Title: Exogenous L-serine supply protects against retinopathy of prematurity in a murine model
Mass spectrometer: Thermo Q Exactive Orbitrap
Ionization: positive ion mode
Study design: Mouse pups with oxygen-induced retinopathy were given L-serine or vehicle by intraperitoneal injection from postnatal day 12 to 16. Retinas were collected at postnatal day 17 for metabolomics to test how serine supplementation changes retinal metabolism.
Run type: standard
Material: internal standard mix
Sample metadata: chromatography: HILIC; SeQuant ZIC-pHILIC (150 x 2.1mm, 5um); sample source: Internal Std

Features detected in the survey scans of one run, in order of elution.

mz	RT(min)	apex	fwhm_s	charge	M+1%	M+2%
610.183	0.22	7.3e3	11	-	-	-
140.011	0.22	7.2e3	27	-	-	-
171.101	0.22	5.9e3	15	-	-	-
144.950	0.24	3.4e4	6	-	-	-
145.013	0.24	2.9e4	9	-	-	-
303.216	0.24	2.3e4	30	-	-	-
97.065	0.24	1.7e4	26	-	-	-
174.127	0.24	1.6e4	35	-	-	-
347.242	0.24	1.2e4	162	-	-	-
185.153	0.24	8.8e3	25	-	-	-
147.055	0.24	8.6e3	159	-	-	-
350.074	0.24	6.4e3	19	-	-	-
155.106	0.24	6.2e3	10	-	-	-
188.128	0.24	5.9e3	19	-	-	-
153.091	0.26	1.2e4	40	-	-	-
142.086	0.26	9.9e3	65	-	-	-
213.159	0.26	8.4e3	159	-	-	-
144.138	0.26	6.7e3	21	-	-	-
227.200	0.26	6.1e3	15	-	-	-
187.144	0.28	6.0e3	36	-	-	-
144.951	0.31	3.5e4	17	-	-	-
214.252	0.31	6.9e3	55	-	-	-
139.111	0.31	6.2e3	27	-	-	-
169.133	0.33	6.1e3	13	-	-	-
109.065	0.35	7.9e3	37	-	-	-
320.242	0.35	6.9e3	26	-	-	-
282.051	0.35	6.5e3	23	-	-	-
140.070	0.35	5.9e3	23	-	-	-
145.014	0.37	3.0e4	11	-	-	-
191.110	0.37	6.2e3	33	-	-	-
638.571	0.40	7.4e3	42	-	-	-
84.432	0.40	7.2e3	19	-	-	-
173.080	0.40	6.3e3	19	-	-	-
172.133	0.40	6.2e3	28	-	-	-
591.495	0.40	6.0e3	21	-	-	-
224.048	0.40	6.0e3	29	-	-	-
228.195	0.42	7.0e3	52	-	-	-
156.149	0.42	6.7e3	85	-	-	-
241.215	0.42	6.0e3	26	-	-	-
217.106	0.44	9.5e3	82	-	-	-
78.338	0.44	5.9e3	17	-	-	-
107.071	0.46	1.5e4	142	-	-	-
190.126	0.46	1.1e4	161	-	-	-
388.341	0.46	8.0e3	17	-	-	-
125.096	0.46	7.8e3	52	-	-	-
221.724	0.46	6.2e3	37	-	-	-
342.974	0.46	6.1e3	31	-	-	-
145.013	0.48	3.1e4	15	-	-	-
206.024	0.48	1.4e4	116	-	-	-
119.082	0.48	1.3e4	12	-	-	-
270.315	0.48	1.2e4	162	-	-	-
114.113	0.48	7.7e3	106	-	-	-
345.097	0.48	7.6e3	155	-	-	-
415.211	0.48	6.3e3	50	-	-	-
114.128	0.51	2.6e4	25	-	-	-
316.978	0.51	2.2e4	155	-	-	-
203.138	0.51	8.9e3	160	-	-	-
169.085	0.51	6.1e3	16	-	-	-
282.047	0.53	9.8e3	157	-	-	-
372.150	0.55	6.7e3	16	-	-	-
144.950	0.57	3.4e4	8	-	-	-
315.300	0.57	9.2e3	159	-	-	-
244.092	0.57	6.2e3	39	-	-	-
209.153	0.59	7.7e3	52	-	-	-
114.069	0.59	7.5e3	151	-	-	-
533.442	0.59	6.8e3	8	-	-	-
144.951	0.64	3.0e4	4	-	-	-
372.318	0.64	1.2e4	154	-	-	-
515.412	0.64	1.0e4	140	-	-	-
104.107	0.66	3.5e4	173	-	-	-
259.117	0.66	6.2e3	45	-	-	-
127.075	0.66	6.1e3	44	-	-	-
117.066	0.68	5.5e4	5	-	-	-
89.071	0.68	4.7e4	8	-	-	-
116.082	0.68	3.3e4	5	-	-	-
103.050	0.68	3.0e4	5	-	-	-
103.087	0.68	3.0e4	5	-	-	-
155.092	0.68	2.9e4	9	-	-	-
131.081	0.68	2.5e4	5	-	-	-
145.097	0.68	2.3e4	5	-	-	-
100.040	0.68	1.8e4	54	-	-	-
100.087	0.68	1.4e4	5	-	-	-
130.097	0.68	1.4e4	7	-	-	-
171.087	0.68	1.2e4	11	-	-	-
182.092	0.68	1.1e4	20	-	-	-
132.077	0.68	1.0e4	18	-	-	-
206.103	0.68	1.0e4	8	-	-	-
209.103	0.68	8.5e3	14	-	-	-
166.072	0.68	6.3e3	11	-	-	-
178.097	0.73	8.0e3	12	-	-	-
150.055	0.73	6.4e3	33	-	-	-
220.119	0.73	6.3e3	20	-	-	-
420.318	0.73	6.2e3	44	-	-	-
145.013	0.75	3.6e4	20	-	-	-
74.108	0.75	1.2e4	25	-	-	-
218.103	0.75	6.3e3	11	-	-	-
205.108	0.75	6.3e3	14	-	-	-
203.092	0.75	5.9e3	5	-	-	-
113.054	0.77	8.8e3	157	-	-	-
550.628	0.77	6.6e3	50	-	-	-
293.067	0.77	6.5e3	42	-	-	-
183.101	0.77	5.9e3	76	-	-	-
663.453	0.79	1.4e4	156	1	51	-
252.996	0.79	6.6e3	127	-	-	-
311.257	0.79	5.9e3	9	-	-	-
144.950	0.81	3.6e4	14	-	-	-
388.341	0.81	7.1e3	17	-	-	-
93.070	0.81	6.6e3	49	-	-	-
273.060	0.84	1.2e4	157	-	-	-
113.046	0.84	6.9e3	17	-	-	-
111.044	0.86	7.8e3	52	-	-	-
111.117	0.88	1.0e4	157	-	-	-
124.112	0.90	7.4e3	57	-	-	-
350.077	0.90	7.0e3	44	-	-	-
164.136	0.90	6.1e3	12	-	-	-
242.283	0.90	6.0e3	22	-	-	-
265.003	0.92	1.0e4	150	-	-	-
355.933	0.92	6.4e3	76	-	-	-
93.041	0.94	1.3e4	141	-	-	-
189.040	0.94	7.3e3	18	-	-	-
342.974	0.94	6.9e3	12	-	-	-
226.180	0.97	1.5e4	158	-	-	-
364.268	0.97	1.2e4	160	-	-	-
304.247	0.97	9.1e3	155	-	-	-
83.086	0.97	6.7e3	34	-	-	-
251.046	0.97	6.6e3	94	-	-	-
279.231	0.97	6.4e3	49	-	-	-
390.963	0.97	6.2e3	49	-	-	-
309.226	0.97	5.9e3	13	-	-	-
353.935	0.99	1.2e4	160	-	-	-
146.948	1.01	1.6e4	25	-	-	-
165.077	1.03	5.7e4	7	-	-	-
163.097	1.03	5.4e4	8	-	-	-
170.092	1.03	5.3e4	8	-	-	-
96.056	1.03	5.3e4	7	-	-	-
195.087	1.03	5.0e4	5	-	-	-
193.108	1.03	5.0e4	8	-	-	-
134.071	1.03	4.5e4	7	-	-	-
139.061	1.03	4.4e4	7	-	-	-
84.045	1.03	4.1e4	74	-	-	-
141.066	1.03	4.0e4	7	-	-	-
169.072	1.03	4.0e4	8	-	-	-
139.098	1.03	4.0e4	8	-	-	-
164.093	1.03	4.0e4	7	-	-	-
127.061	1.03	3.9e4	7	-	-	-
194.103	1.03	3.8e4	9	-	-	-
197.103	1.03	3.8e4	7	-	-	-
135.066	1.03	3.6e4	5	-	-	-
111.067	1.03	3.6e4	7	-	-	-
168.076	1.03	3.5e4	7	-	-	-
183.087	1.03	3.5e4	7	-	-	-
175.097	1.03	3.5e4	7	-	-	-
209.103	1.03	3.5e4	7	-	-	-
181.108	1.03	3.5e4	7	-	-	-
142.097	1.03	3.5e4	8	-	-	-
129.066	1.03	3.5e4	8	-	-	-
164.081	1.03	3.4e4	5	-	-	-
103.050	1.03	3.4e4	8	-	-	-
150.066	1.03	3.2e4	8	-	-	-
101.035	1.03	3.2e4	10	-	-	-
169.108	1.03	3.2e4	7	-	-	-
144.077	1.03	3.2e4	8	-	-	-
138.102	1.03	3.2e4	7	-	-	-
206.103	1.03	3.1e4	10	-	-	-
180.087	1.03	3.1e4	7	-	-	-
181.071	1.03	3.1e4	7	-	-	-
176.093	1.03	3.0e4	7	-	-	-
187.004	1.03	3.0e4	8	-	-	-
115.050	1.03	3.0e4	7	-	-	-
151.061	1.03	2.9e4	7	-	-	-
161.082	1.03	2.8e4	7	-	-	-
171.087	1.03	2.8e4	7	-	-	-
97.040	1.03	2.8e4	82	-	-	-
172.071	1.03	2.8e4	10	-	-	-
127.050	1.03	2.8e4	8	-	-	-
191.092	1.03	2.7e4	7	-	-	-
113.082	1.03	2.7e4	5	-	-	-
154.061	1.03	2.7e4	7	-	-	-
178.108	1.03	2.7e4	7	-	-	-
139.086	1.03	2.6e4	9	-	-	-
150.102	1.03	2.6e4	9	-	-	-
182.092	1.03	2.5e4	7	-	-	-
131.081	1.03	2.4e4	8	-	-	-
184.108	1.03	2.4e4	9	-	-	-
107.061	1.03	2.4e4	10	-	-	-
177.077	1.03	2.4e4	8	-	-	-
157.072	1.03	2.4e4	7	-	-	-
126.103	1.03	2.4e4	8	-	-	-
158.092	1.03	2.3e4	7	-	-	-
128.045	1.03	2.3e4	9	-	-	-
218.103	1.03	2.1e4	7	-	-	-
120.056	1.03	2.0e4	8	-	-	-
202.108	1.03	2.0e4	8	-	-	-
139.050	1.03	2.0e4	8	-	-	-
89.035	1.03	1.9e4	9	-	-	-
225.098	1.03	1.9e4	8	-	-	-
205.108	1.03	1.8e4	8	-	-	-
252.108	1.03	1.7e4	160	-	-	-
91.051	1.03	1.6e4	16	-	-	-
166.072	1.03	1.6e4	5	-	-	-
111.080	1.03	1.6e4	17	-	-	-
177.113	1.03	1.6e4	10	-	-	-
114.055	1.03	1.6e4	57	-	-	-
130.097	1.03	1.4e4	8	-	-	-
132.077	1.03	1.3e4	9	-	-	-
180.112	1.03	1.3e4	12	-	-	-
188.093	1.03	1.2e4	10	-	-	-
133.076	1.03	1.2e4	16	-	-	-
204.124	1.03	1.1e4	8	-	-	-
118.061	1.03	1.1e4	5	-	-	-
173.081	1.03	1.0e4	7	-	-	-
133.061	1.03	1.0e4	5	-	-	-
144.102	1.03	9.6e3	159	-	-	-
203.092	1.03	9.4e3	13	-	-	-
392.959	1.05	6.0e3	58	-	-	-
224.044	1.10	1.1e4	150	-	-	-
118.032	1.10	7.6e3	86	-	-	-
71.061	1.10	6.8e3	9	-	-	-
124.076	1.10	6.4e3	60	-	-	-
75.064	1.12	6.1e3	16	-	-	-
310.131	1.14	1.3e4	159	-	-	-
351.071	1.14	7.1e3	84	-	-	-
283.044	1.14	6.7e3	42	-	-	-
121.101	1.14	6.7e3	19	-	-	-
184.060	1.14	6.5e3	10	-	-	-
166.021	1.16	2.1e4	152	-	-	-
135.101	1.16	6.3e3	14	-	-	-
230.139	1.18	1.3e4	162	-	-	-
84.434	1.18	7.2e3	76	-	-	-
252.125	1.18	6.9e3	132	-	-	-
204.043	1.21	7.3e3	156	-	-	-
123.040	1.21	6.0e3	98	-	-	-
368.424	1.23	7.4e3	154	-	-	-
586.540	1.23	6.0e3	33	-	-	-
144.950	1.25	3.5e4	22	-	-	-
181.122	1.25	5.9e3	29	-	-	-
126.091	1.27	2.0e4	164	-	-	-
350.077	1.27	8.3e3	90	-	-	-
200.073	1.27	8.2e3	117	-	-	-
283.011	1.27	8.1e3	115	-	-	-
341.014	1.27	7.0e3	32	-	-	-
313.284	1.27	6.8e3	11	-	-	-
78.338	1.27	6.4e3	32	-	-	-
105.954	1.29	5.4e4	57	-	-	-
532.439	1.29	1.8e4	151	-	-	-
258.975	1.29	1.2e4	150	-	-	-
279.011	1.29	7.7e3	146	-	-	-
229.143	1.29	7.1e3	9	-	-	-
591.495	1.29	6.9e3	49	-	-	-
276.107	1.29	5.9e3	44	-	-	-
111.081	1.32	9.9e3	72	-	-	-
326.843	1.32	7.5e3	115	-	-	-
145.013	1.34	3.6e4	20	-	-	-
166.024	1.34	2.1e4	155	-	-	-
365.048	1.34	2.0e4	154	-	-	-
254.975	1.34	1.1e4	142	-	-	-
97.065	1.34	8.9e3	72	-	-	-
259.122	1.34	8.2e3	153	-	-	-
169.133	1.34	7.1e3	70	-	-	-
127.075	1.34	6.7e3	96	-	-	-
102.067	1.36	4.9e4	5	-	-	-
151.098	1.36	3.9e4	11	-	-	-
141.077	1.36	3.2e4	5	-	-	-
117.066	1.36	3.1e4	7	-	-	-
155.092	1.36	2.7e4	7	-	-	-
164.093	1.36	1.8e4	14	-	-	-
169.108	1.36	1.5e4	7	-	-	-
194.103	1.36	1.1e4	8	-	-	-
99.075	1.36	1.1e4	24	-	-	-
100.087	1.36	9.4e3	16	-	-	-
177.077	1.36	7.0e3	10	-	-	-
172.133	1.36	6.4e3	63	-	-	-
74.086	1.39	1.0e4	10	-	-	-
151.011	1.41	7.2e3	28	-	-	-
219.899	1.43	1.3e4	138	-	-	-
136.021	1.45	3.0e4	165	-	-	-
74.108	1.45	1.1e4	65	-	-	-
244.190	1.45	8.5e3	159	-	-	-
156.102	1.45	8.5e3	160	-	-	-
125.096	1.45	7.5e3	45	-	-	-
145.014	1.48	3.5e4	12	-	-	-
191.092	1.48	1.2e4	10	-	-	-
259.117	1.48	7.3e3	96	-	-	-
420.318	1.48	6.3e3	83	-	-	-
146.947	1.54	1.7e4	110	-	-	-
293.067	1.54	6.2e3	69	-	-	-
245.024	1.57	1.6e4	147	-	-	-
750.562	1.57	1.3e4	156	-	-	-
220.990	1.57	9.6e3	40	-	-	-
352.908	1.57	8.5e3	142	-	-	-
228.195	1.57	6.3e3	48	-	-	-
307.027	1.59	5.1e4	158	-	-	-
174.972	1.59	1.9e4	148	-	-	-
339.344	1.59	1.6e4	152	-	-	-
231.047	1.59	9.4e3	143	-	-	-
104.037	1.61	1.0e4	114	-	-	-
359.025	1.61	9.6e3	148	-	-	-
156.961	1.61	8.5e3	142	-	-	-
316.284	1.61	6.5e3	41	-	-	-
287.236	1.61	6.0e3	17	-	-	-
117.066	1.63	2.6e4	5	-	-	-
89.035	1.63	1.8e4	7	-	-	-
91.051	1.63	1.8e4	7	-	-	-
103.050	1.63	1.4e4	15	-	-	-
586.540	1.66	6.8e3	27	-	-	-
189.040	1.66	6.0e3	32	-	-	-
323.001	1.68	1.1e4	149	-	-	-
429.011	1.68	9.5e3	153	-	-	-
420.952	1.68	9.5e3	153	-	-	-
388.341	1.68	7.8e3	96	-	-	-
151.086	1.68	6.7e3	15	-	-	-
297.022	1.70	1.5e4	106	-	-	-
221.897	1.70	1.2e4	121	-	-	-
152.107	1.70	6.9e3	38	-	-	-
78.338	1.70	6.3e3	19	-	-	-
193.122	1.70	6.2e3	55	-	-	-
369.351	1.70	6.2e3	41	-	-	-
584.524	1.70	6.2e3	23	-	-	-
105.954	1.72	5.7e4	50	-	-	-
145.013	1.72	3.8e4	21	-	-	-
224.987	1.72	1.4e4	147	-	-	-
106.053	1.72	1.1e4	148	-	-	-
170.154	1.72	1.0e4	159	-	-	-
282.051	1.72	7.6e3	25	-	-	-
105.074	1.72	7.3e3	160	-	-	-
159.112	1.77	1.2e4	162	-	-	-
273.039	1.77	1.1e4	143	-	-	-
244.092	1.77	7.2e3	107	-	-	-
216.035	1.77	6.4e3	29	-	-	-
144.951	1.79	3.8e4	37	-	-	-
222.024	1.79	1.5e4	147	-	-	-
320.242	1.81	6.0e3	33	-	-	-
419.315	1.83	2.3e4	171	-	-	-
132.965	1.83	2.0e4	142	-	-	-
391.960	1.83	2.0e4	140	-	-	-
331.063	1.83	2.0e4	176	-	-	-
200.058	1.83	6.8e3	48	-	-	-
88.436	1.83	6.0e3	70	-	-	-
240.000	1.85	1.1e4	113	-	-	-
350.073	1.88	6.5e3	28	-	-	-
680.479	1.90	8.9e3	159	-	-	-
751.565	1.90	6.1e3	78	-	-	-
279.231	1.90	6.1e3	8	-	-	-
130.966	1.92	4.1e4	147	-	-	-
191.073	1.94	8.9e3	150	-	-	-
343.918	1.94	5.8e3	13	-	-	-
84.434	1.96	7.0e3	51	-	-	-
390.963	1.96	6.4e3	52	-	-	-
235.169	1.96	6.2e3	49	-	-	-
292.070	2.01	9.1e3	144	-	-	-
146.948	2.03	1.7e4	17	-	-	-
533.442	2.03	7.0e3	87	-	-	-
74.086	2.07	9.2e3	21	-	-	-
664.456	2.07	7.8e3	46	-	-	-
343.131	2.07	6.0e3	12	-	-	-
174.160	2.12	8.3e3	161	-	-	-
421.334	2.12	7.9e3	156	-	-	-
144.138	2.12	6.3e3	15	-	-	-
246.061	2.14	6.3e3	24	-	-	-
257.954	2.16	1.7e4	154	-	-	-
147.977	2.16	1.1e4	160	-	-	-
179.106	2.16	5.9e3	29	-	-	-
146.948	2.18	1.6e4	9	-	-	-
342.974	2.18	8.4e3	96	-	-	-
121.032	2.18	7.7e3	144	-	-	-
209.153	2.18	7.5e3	100	-	-	-
169.133	2.18	7.1e3	61	-	-	-
230.049	2.20	1.1e4	153	-	-	-
194.103	2.20	6.5e3	16	-	-	-
264.037	2.20	6.1e3	21	-	-	-
133.076	2.20	5.9e3	46	-	-	-
210.898	2.25	7.5e3	113	-	-	-
235.169	2.25	6.9e3	21	-	-	-
84.433	2.25	6.7e3	16	-	-	-
176.093	2.27	1.1e4	18	-	-	-
168.076	2.27	1.1e4	26	-	-	-
183.087	2.27	1.0e4	10	-	-	-
177.077	2.27	9.5e3	10	-	-	-
178.097	2.27	8.5e3	8	-	-	-
279.231	2.27	5.9e3	16	-	-	-
224.048	2.29	6.9e3	74	-	-	-
191.110	2.31	8.6e3	101	-	-	-
136.076	2.31	6.9e3	38	-	-	-
550.628	2.31	6.7e3	69	-	-	-
355.933	2.31	6.1e3	35	-	-	-
105.954	2.34	5.6e4	20	-	-	-
145.013	2.34	3.7e4	36	-	-	-
247.166	2.34	8.9e3	43	-	-	-
309.226	2.34	6.8e3	34	-	-	-
75.064	2.36	6.8e3	62	-	-	-
160.096	2.36	6.5e3	14	-	-	-
190.057	2.38	1.9e4	152	-	-	-
158.117	2.38	1.7e4	162	-	-	-
118.032	2.38	6.5e3	50	-	-	-
133.063	2.38	6.4e3	10	-	-	-
293.067	2.38	6.3e3	25	-	-	-
396.915	2.40	1.9e4	147	-	-	-
144.138	2.40	6.3e3	8	-	-	-
212.164	2.40	6.2e3	33	-	-	-
138.058	2.44	1.2e4	157	-	-	-
